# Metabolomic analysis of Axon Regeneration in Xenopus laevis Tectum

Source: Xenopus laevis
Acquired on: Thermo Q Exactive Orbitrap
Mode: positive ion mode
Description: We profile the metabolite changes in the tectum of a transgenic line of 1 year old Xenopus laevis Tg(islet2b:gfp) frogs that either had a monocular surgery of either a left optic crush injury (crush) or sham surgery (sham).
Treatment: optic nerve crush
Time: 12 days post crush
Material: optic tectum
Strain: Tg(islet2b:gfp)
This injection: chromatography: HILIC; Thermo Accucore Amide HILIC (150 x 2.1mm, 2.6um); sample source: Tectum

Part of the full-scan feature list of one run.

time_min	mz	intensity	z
2.05	286.3375	3.6e6	-
2.05	277.1047	3.5e6	-
2.05	346.3100	3.3e6	1
2.05	316.2115	3.1e6	1
2.05	118.1229	3.0e6	-
2.05	318.2919	2.9e6	1
2.05	525.2875	2.9e6	1
2.05	353.1449	2.6e6	1
2.05	125.1075	2.4e6	-
2.05	239.1487	2.4e6	-
2.05	569.3136	2.4e6	1
2.05	273.1670	2.2e6	-
2.05	132.1020	2.2e6	-
2.05	673.3400	2.1e6	1
2.05	180.0589	2.0e6	-
2.05	228.2685	2.0e6	-
2.05	203.1754	2.0e6	-
2.05	139.1229	2.0e6	-
2.05	83.0609	1.9e6	-
2.18	332.3301	5.1e8	1
2.18	360.3613	1.3e8	1
2.18	86.0968	6.2e7	1
2.18	304.2990	5.5e7	1
2.18	105.0425	5.1e7	1
2.18	136.0615	4.4e7	1
2.18	83.0608	3.2e7	1
2.18	388.2529	2.1e7	1
2.18	432.2791	2.1e7	1
2.18	344.2269	2.0e7	1
2.18	476.3052	1.8e7	1
2.18	520.3314	1.8e7	1
2.18	256.2991	1.8e7	1
2.18	564.3574	1.7e7	1
2.18	346.3094	1.7e7	1
2.18	608.3835	1.6e7	1
2.18	79.9902	1.5e7	-
2.18	298.3096	1.4e7	1
2.18	300.2009	1.4e7	1
2.18	146.1172	1.4e7	-
2.18	652.4096	1.4e7	1
